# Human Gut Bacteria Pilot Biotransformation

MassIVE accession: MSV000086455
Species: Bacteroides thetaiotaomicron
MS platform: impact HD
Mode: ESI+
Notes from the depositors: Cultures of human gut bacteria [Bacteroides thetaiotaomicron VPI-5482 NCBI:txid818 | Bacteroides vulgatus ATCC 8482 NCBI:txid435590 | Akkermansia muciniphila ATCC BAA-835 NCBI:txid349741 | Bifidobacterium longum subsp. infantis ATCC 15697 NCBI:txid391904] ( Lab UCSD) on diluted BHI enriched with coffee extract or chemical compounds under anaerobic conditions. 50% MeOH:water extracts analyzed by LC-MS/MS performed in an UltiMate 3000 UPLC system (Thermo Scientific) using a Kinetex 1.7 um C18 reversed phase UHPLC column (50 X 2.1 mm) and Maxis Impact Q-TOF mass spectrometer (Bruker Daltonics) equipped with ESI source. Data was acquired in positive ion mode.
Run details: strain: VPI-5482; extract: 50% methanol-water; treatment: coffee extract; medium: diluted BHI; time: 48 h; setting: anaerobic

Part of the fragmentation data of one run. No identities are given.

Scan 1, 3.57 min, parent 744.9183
above 50% of base peak	169.1001 229.1294 437.1953
15-50%	230.1328 338.1200 409.1984 438.1985 550.2858
below 15%	70.0097 170.1035 197.0995 310.1939 339.1245 367.2216 410.2002 526.8124 551.2881 607.3075 624.8806 625.3792 686.3999 711.3970

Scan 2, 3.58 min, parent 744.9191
above 50% of base peak	169.1001 229.1297 437.1949
15-50%	197.0991 338.1207 409.1993 550.2844
below 15%	70.0103 170.1034 230.1331 247.0944 310.1947 339.1220 367.2226 410.2013 438.1981 551.2866 607.3116 624.8788 625.3787 686.4020 687.4053

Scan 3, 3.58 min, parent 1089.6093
above 50% of base peak	383.2173 627.3495
15-50%	229.1291 300.1727 384.2217 628.3557 1089.6084
below 15%	201.0938 245.0970 286.1577 360.1787 399.1932 408.1829 463.2481 560.3040 583.3201 629.3560 698.3889 707.3790 708.3815 790.4166 791.4200

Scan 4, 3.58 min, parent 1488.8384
above 50% of base peak	1488.8385
below 15%	147.0394 159.0547 204.0552 229.1302 230.0892 245.0916 344.1732 360.1816 362.1783 366.1284 409.2323 429.2036 440.2426 473.2673 587.3173 594.3315 627.3564 653.3634 827.4419 926.5029 1248.7739

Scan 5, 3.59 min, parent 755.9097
above 50% of base peak	755.9116
15-50%	229.1292 360.1794 409.1994 437.1951
below 15%	70.0096 169.0993 197.0993 230.1304 263.1175 338.1172 339.1226 361.1815 438.2035 530.2987 550.2839 607.3090 624.8786 699.3680 699.8729 753.3638 754.3113

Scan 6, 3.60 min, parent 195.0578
above 50% of base peak	138.0272
15-50%	110.0263 195.0581
below 15%	83.0098 108.9935 123.0005 132.9173 139.0292 150.9307 168.9412

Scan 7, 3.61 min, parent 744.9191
above 50% of base peak	229.1294 437.1941
15-50%	169.1000 338.1202 409.1980 438.1990 550.2844
below 15%	70.0106 170.1030 197.0997 211.1168 230.1319 245.0905 339.1229 367.2226 405.1675 410.1999 526.8124 551.2875 624.8766 625.3786 686.3977

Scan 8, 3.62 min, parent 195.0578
above 50% of base peak	138.0271
15-50%	110.0266 123.0010 195.0576
below 15%	68.9887 83.0086 90.8969 121.0338 123.0494 124.0030 125.0263 132.9181 139.0327 142.9168 148.9411 150.9332 151.0497 166.0737

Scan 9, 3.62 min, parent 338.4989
above 50% of base peak	110.0265 244.1416
15-50%	84.0306 120.0388 129.0617 130.0457 147.0751 226.1289 266.1397
below 15%	70.0100 155.0555 179.9305 182.0791 197.9441 212.0924 215.9579 217.1088 218.1051 226.1018 240.1117 245.1436 274.1348

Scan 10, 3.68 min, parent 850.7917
above 50% of base peak	245.0903 340.1479
15-50%	70.0092 173.0963 200.1120 201.0931 226.0938 230.0874 246.0921 341.1498 425.2410 453.2378 583.3231 784.0851
below 15%	86.0459 198.0945 211.1153 229.1296 653.3617 783.7572 784.4214 847.4787

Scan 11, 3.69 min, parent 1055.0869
above 50% of base peak	245.0909
15-50%	583.3216 827.4352 828.4392 941.0165 941.5207 942.0273
below 15%	200.1080 228.1067 246.0932 344.1673 373.1638 455.2585 584.3174 818.9645 829.4422 849.4160 926.4988 933.5323 942.5250 1032.6134 1055.0813

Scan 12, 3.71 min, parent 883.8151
above 50% of base peak	226.0929 340.1470 344.1677 453.2407
15-50%	173.0956 198.0951 227.0787 425.2420 653.3653 816.7701 817.1101 817.4415
below 15%	86.0450 199.0781 201.0948 245.0919 341.1506 345.1680 454.2369 635.3505 636.3401 817.7786

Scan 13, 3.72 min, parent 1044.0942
above 50% of base peak	245.0898
15-50%	344.1685 583.3219 584.3280 827.4430 828.4327
below 15%	211.1161 246.0972 326.1905 342.1689 345.1677 373.1571 455.2581 585.3265 638.3611 653.3645 764.4346 829.4291 926.5141 927.5090 1032.6219 1042.5570

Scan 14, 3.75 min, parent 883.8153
above 50% of base peak	226.0932 340.1464 344.1676 453.2400
15-50%	173.0951 198.0936 227.0766 229.1293 245.0936 341.1518 345.1700 425.2444 454.2299 653.3595 654.3680 817.1133 817.4404 817.7764
below 15%	70.0102 201.0964 540.2708 583.3236

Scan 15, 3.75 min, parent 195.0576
above 50% of base peak	138.0268
15-50%	110.0258 195.0583
below 15%	83.0083 90.8962 91.0050 108.9932 109.9985 123.0006 125.0302 132.9186 139.0295 150.9318

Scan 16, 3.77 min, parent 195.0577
above 50% of base peak	138.0272
15-50%	110.0268 195.0576
below 15%	83.0083 90.8973 108.9951 110.0021 123.0011 125.0295 130.9285 132.9200 139.0298 148.9369 150.9336 168.9463

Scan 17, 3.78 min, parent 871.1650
above 50% of base peak	344.1678
15-50%	227.0751 342.1682 453.2386 583.3199 584.3264 653.3631
below 15%	70.0092 226.0973 230.0899 247.1082 340.1466 345.1682 390.1598 454.2327 455.2599 540.2735 635.3549 638.3475 654.3593 868.4274 869.4464

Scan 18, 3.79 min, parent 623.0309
above 50% of base peak	540.0042 623.0319
15-50%	475.9866 477.9832 558.0126
below 15%	183.1174 211.1167 229.1328 273.1114 289.9273 301.1109 331.9390 351.9470 353.9414 393.9595 413.9642 415.9657 455.9816 457.9745 478.9760 541.0070

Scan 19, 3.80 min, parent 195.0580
above 50% of base peak	138.0271
15-50%	110.0264 123.0005 195.0577
below 15%	70.9053 72.8831 83.0078 100.8953 108.9936 125.0290 132.9173 139.0309 150.9319

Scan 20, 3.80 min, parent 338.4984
above 50% of base peak	110.0261 244.1425
15-50%	70.0107 84.0294 120.0371 129.0620 130.0461 147.0748 184.0803 197.9438 215.9588 217.1074
below 15%	92.9969 102.0088 167.0834 175.0705 179.9292 226.1039 226.1304 240.1027 245.1055 266.1396

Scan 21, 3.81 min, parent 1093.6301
above 50% of base peak	344.1681
15-50%	345.1706 583.3230 926.5123 927.5125
below 15%	86.0451 199.0811 227.0808 229.1298 245.0858 247.0963 383.2244 454.2401 455.2531 472.2310 584.3318 594.3192 638.3668 928.5079 1032.6161 1090.5758 1091.6119

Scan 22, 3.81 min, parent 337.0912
above 50% of base peak	110.0263
15-50%	70.0100 84.0302 120.0384 129.0617 147.0753 197.9451 244.1414
below 15%	86.0435 98.9284 101.9034 130.0450 153.0597 155.0572 167.0843 168.0816 179.9316 215.9572 226.1020 240.1031 266.1368 292.9688

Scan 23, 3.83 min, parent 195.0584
above 50% of base peak	138.0272
15-50%	110.0265 123.0012 195.0583
below 15%	70.9022 83.0103 90.8991 103.0083 108.9949 125.0297 132.9173 134.9572 139.0297 142.9157 150.9315 151.0493 155.9372

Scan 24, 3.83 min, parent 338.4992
above 50% of base peak	110.0265 244.1422
15-50%	70.0102 84.0290 129.0626 147.0753 179.9325 197.9458 215.9571 217.1069 226.1037 266.1408
below 15%	111.0287 120.0378 130.0471 155.0569 175.0727 231.0968 240.1060 245.1021 245.1443 313.1741

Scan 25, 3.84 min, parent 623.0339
above 50% of base peak	540.0041 623.0323
15-50%	477.9839 558.0131
below 15%	291.9171 331.9395 351.9477 353.9398 373.9539 393.9615 413.9681 415.9619 455.9800 457.9759 475.9861 541.0059 559.0185

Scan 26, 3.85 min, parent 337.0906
above 50% of base peak	110.0262
15-50%	70.0104 84.0304 120.0386 129.0609 147.0756 179.9312 197.9458 215.9568 244.1425
below 15%	98.9283 101.9033 111.0270 119.9166 130.0452 155.0510 217.1055 226.1290 256.9400 266.1390 292.9649 337.0877

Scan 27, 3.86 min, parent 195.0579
above 50% of base peak	138.0271
15-50%	110.0257 195.0576
below 15%	83.0097 108.9969 111.0084 123.0013 132.9176 139.0287 150.9331

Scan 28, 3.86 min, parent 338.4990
above 50% of base peak	110.0270 244.1424
15-50%	70.0102 84.0306 120.0385 129.0606 130.0461 147.0749 179.9314 197.9448 215.9571 217.1037 266.1393
below 15%	116.0278 155.0556 203.0938 226.1029 226.1310 231.0986 240.1032 274.1330 313.1726

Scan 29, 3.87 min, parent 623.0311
above 50% of base peak	540.0033 623.0324
15-50%	393.9599 477.9833 558.0133
below 15%	291.9215 331.9401 351.9456 413.9688 415.9619 455.9774 457.9784 475.9892 478.9804 541.0068

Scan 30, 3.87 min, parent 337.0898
above 50% of base peak	110.0265
15-50%	84.0286 101.9028 120.0389 197.9455 215.9578 244.1442
below 15%	70.0092 98.9277 104.0067 119.9201 129.0593 130.0486 137.9341 147.0754 176.0824 179.9327 217.1068 226.1279 231.0943 266.1384 337.0877

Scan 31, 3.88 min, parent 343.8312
above 50% of base peak	110.0263
15-50%	70.0097 84.0306 120.0368 129.0605 147.0750 244.1431 251.1217 266.1388
below 15%	86.0472 104.9453 104.9881 113.0234 130.0471 155.0626 184.0804 217.1102 229.1318 240.1080 267.1405 274.1317 339.1683

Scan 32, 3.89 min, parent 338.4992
above 50% of base peak	110.0263 244.1425
15-50%	84.0300 129.0612 147.0759 179.9331 197.9465 215.9595 217.1066 226.1005 266.1422
below 15%	70.0098 101.9022 119.9172 120.0373 130.0451 139.0846 184.0750 203.0956 226.1286 245.1028 245.1427

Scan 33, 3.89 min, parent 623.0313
above 50% of base peak	540.0032 623.0330
15-50%	393.9584 455.9814 475.9878 477.9828 558.0161
below 15%	289.9224 331.9383 351.9477 353.9399 413.9671 415.9643 457.9763 478.9832 541.0063

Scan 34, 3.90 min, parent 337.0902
above 50% of base peak	110.0263
15-50%	84.0302 101.9031 129.0623 197.9447 215.9573 244.1417
below 15%	70.0102 111.0290 120.0397 130.0453 139.0867 147.0788 155.0562 179.9346 184.0769 245.1450 249.1109 266.1403 292.9697 313.1723 337.0858

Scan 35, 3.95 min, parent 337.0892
above 50% of base peak	110.0265
15-50%	84.0300 101.9028 129.0608 130.0451 147.0735 179.9310 197.9449 215.9586 244.1429
below 15%	70.0096 83.9934 98.9275 111.0293 120.0381 217.1061 245.1441 248.1229 266.1367 274.9539 292.9633 337.0860

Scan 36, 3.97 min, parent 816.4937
above 50% of base peak	136.0359 338.1913 501.2654 572.3038
15-50%	86.0459 235.0824 473.2702 502.2655 573.3115
below 15%	70.0090 116.0267 120.0381 185.0977 226.0948 249.1390 269.0991 277.1388 339.1922 479.2776 503.2797 814.3688 814.3978

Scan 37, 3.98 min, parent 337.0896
above 50% of base peak	110.0265
15-50%	70.0102 84.0305 120.0398 129.0613 147.0762 179.9323 197.9448 215.9579 244.1428
below 15%	83.0089 98.9272 101.9038 111.0276 130.0459 134.9552 137.9285 155.0577 217.1037 266.1383 292.9648 337.0916

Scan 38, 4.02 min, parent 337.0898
above 50% of base peak	110.0257
15-50%	70.0108 84.0292 101.9033 120.0387 129.0610 130.0457 147.0742 197.9452 215.9569 244.1418 292.9726 337.0910
below 15%	119.9191 167.0847 179.9302 205.0649 217.0995 240.1109 249.1086 256.9436 266.1441

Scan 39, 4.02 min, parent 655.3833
above 50% of base peak	183.1188 228.1442 281.1302
15-50%	70.0105 211.1171 244.1045 282.1323 337.0936 428.2072
below 15%	110.0257 116.0267 136.9372 156.0650 184.1212 217.0979 229.1463 245.1066 303.1629 332.1491 338.1009 400.2125 526.2727

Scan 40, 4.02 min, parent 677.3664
above 50% of base peak	677.3624
below 15%	110.0286 116.0271 120.0383 129.0643 136.0362 136.9358 166.0528 179.1050 183.1161 229.1294 309.1617 337.0925 341.1689 365.1241 366.1213 406.1333 422.1937 468.1804 494.2610 495.2802 674.2839

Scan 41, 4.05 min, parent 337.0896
above 50% of base peak	110.0267
15-50%	70.0103 84.0304 101.9028 120.0373 129.0616 147.0744 179.9300 197.9451 215.9563 244.1424 337.0903
below 15%	83.0099 107.0036 119.9172 130.0455 137.9302 139.0839 155.0558 184.0752 198.9607 231.0952

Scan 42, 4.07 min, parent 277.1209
above 50% of base peak	98.9281 201.0171 219.0302
15-50%	116.9422 134.9574 176.9576 194.9701
below 15%	84.0307 110.0259 117.0274 129.0284 152.9709 154.0466 162.0572 173.0193 175.0496 192.0673 195.0161 199.9916 202.0181 212.9857 220.0319

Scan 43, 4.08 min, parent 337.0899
above 50% of base peak	110.0263
15-50%	70.0113 84.0293 101.9037 120.0384 129.0617 147.0754 179.9323 197.9449 215.9578 244.1423
below 15%	83.0102 83.9932 98.9284 111.0301 119.9162 130.0465 139.0846 217.1036 231.0992 292.9671 337.0928

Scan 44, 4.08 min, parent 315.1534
above 50% of base peak	149.0217 167.0844
15-50%	98.9279 104.9878 138.0407 176.9563 194.9702 271.1602 315.1562
below 15%	70.0106 103.0072 105.0234 110.0247 116.9429 129.0614 134.9575 137.0327 151.0490 152.0566 168.0881 212.9797 254.0984

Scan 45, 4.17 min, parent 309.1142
above 50% of base peak	309.1141
15-50%	152.9097
below 15%	95.0014 110.0289 120.0388 125.0173 136.9371 150.0240 154.9433 170.9224 188.9367 190.9310

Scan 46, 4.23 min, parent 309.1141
above 50% of base peak	309.1143
15-50%	152.9092 170.9229
below 15%	101.9082 109.0201 120.0360 154.9075 172.9201 188.9362 234.0505

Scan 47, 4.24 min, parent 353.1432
above 50% of base peak	353.1447
below 15%	84.0322 91.0048 120.0381 129.0618 137.0185 155.0618 188.0776 214.0993 266.1067

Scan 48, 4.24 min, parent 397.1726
above 50% of base peak	397.1718
15-50%	110.0262
below 15%	70.0110 84.0299 95.0119 129.0608 147.0744 155.0637 212.0913 217.0218 229.1102 287.1489 311.1295 351.1399 353.1671

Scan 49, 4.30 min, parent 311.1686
above 50% of base peak	209.0891
15-50%	110.9996 153.0177 210.0936 237.0874
below 15%	108.9834 110.0260 116.9421 125.0173 135.0039 149.0229 152.9092 154.9087 163.0041 163.0773 170.9229 181.0187 181.0927 188.9361 191.0772 192.0811 309.1134

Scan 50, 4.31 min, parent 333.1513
above 50% of base peak	149.0225
15-50%	101.9036 104.9868 116.9419 194.9719 197.9435 333.1532
below 15%	86.0479 98.9283 109.0567 110.0245 134.9534 137.9305 150.0296 176.9592 179.9334 208.9384 212.9869 215.9591 234.9365 277.0835 292.9651

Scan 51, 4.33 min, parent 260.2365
above 50% of base peak	98.9279 116.9416 212.2096
15-50%	95.0363 101.9032 137.9325 197.9456 224.2137 242.2235
below 15%	59.9870 109.0552 110.0265 119.9201 130.0257 134.9564 176.9761 179.9337 185.9639 198.1884 213.2151 215.9603 243.2256

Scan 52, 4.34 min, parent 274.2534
above 50% of base peak	274.2544
below 15%	70.0117 88.0256 90.8972 98.9276 102.0453 106.0395 116.9412 143.0504 176.0413 176.9603 179.9308 194.9727 195.0613 256.2397 257.2432

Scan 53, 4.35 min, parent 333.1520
above 50% of base peak	149.0229
15-50%	104.9875
below 15%	70.0095 86.0475 98.9312 101.9033 113.0164 116.9421 119.9187 120.0382 137.9327 188.1122 194.9691 197.9425 212.9794 215.9615 218.0789 256.9421 278.1316 292.9684 331.1860 333.1540

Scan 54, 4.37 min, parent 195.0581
above 50% of base peak	138.0269
15-50%	110.0263 195.0574
below 15%	83.0102 98.9294 123.0006 132.9164 139.0291 142.9155 150.9313

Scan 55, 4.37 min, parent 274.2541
above 50% of base peak	274.2547
15-50%	106.0413 256.2411
below 15%	83.9942 88.0255 98.9277 110.0246 116.9419 134.8781 134.9641 138.0273 152.9659 176.9575 190.9700 194.9767 195.0585

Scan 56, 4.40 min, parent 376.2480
above 50% of base peak	376.2480
15-50%	209.1002 292.1840 302.1696
below 15%	125.0298 126.0143 191.0876 208.1160 210.1037 218.1012 219.0865 274.1735 275.1548 276.1559 293.1694 294.1715 295.1732 303.1726 304.1782 343.2113 358.2371 359.2480

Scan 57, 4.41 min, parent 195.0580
above 50% of base peak	138.0277
15-50%	110.0269 195.0576
below 15%	72.8834 83.0103 90.8979 98.9286 101.9035 108.9940 123.0010 132.9171 135.0028 139.0299 150.0188 150.9303

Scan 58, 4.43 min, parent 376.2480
above 50% of base peak	376.2490
15-50%	209.1010 292.1824 293.1688 302.1671
below 15%	110.0313 125.0293 126.0129 129.0588 149.0253 167.0451 191.0851 208.1201 210.0809 218.1015 266.1169 274.9563 275.1541 292.9681 294.1716 303.1703 358.2402

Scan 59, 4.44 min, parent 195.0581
above 50% of base peak	138.0275
15-50%	110.0260 195.0583
below 15%	68.9909 83.0086 100.8943 108.9953 111.0104 123.0015 132.9198 139.0315 142.9206 150.9317

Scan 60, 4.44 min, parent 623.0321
above 50% of base peak	540.0019 623.0316
15-50%	415.9635 455.9786 475.9877 477.9821 558.0148
below 15%	289.9260 291.9201 331.9384 351.9474 353.9453 393.9585 413.9694 457.9790 541.0033

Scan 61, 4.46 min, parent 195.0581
above 50% of base peak	138.0271
15-50%	110.0265 195.0589
below 15%	70.9044 72.8820 80.9930 83.0091 90.8966 98.9297 108.9942 123.0001 132.9183 139.0309 142.9150 150.9321

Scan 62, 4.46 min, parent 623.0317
above 50% of base peak	540.0028 623.0320
15-50%	475.9866 477.9837 558.0150
below 15%	289.9253 331.9384 351.9450 353.9422 393.9582 413.9665 415.9606 455.9797 541.0067

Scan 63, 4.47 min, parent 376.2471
above 50% of base peak	376.2476
15-50%	209.1015 292.1831 293.1695 302.1676
below 15%	110.0255 120.0405 125.0322 178.0550 191.0871 200.9799 208.1169 210.0868 218.1024 219.0806 219.1081 274.1701 274.9569 275.1528 294.1741 303.1714 358.2322
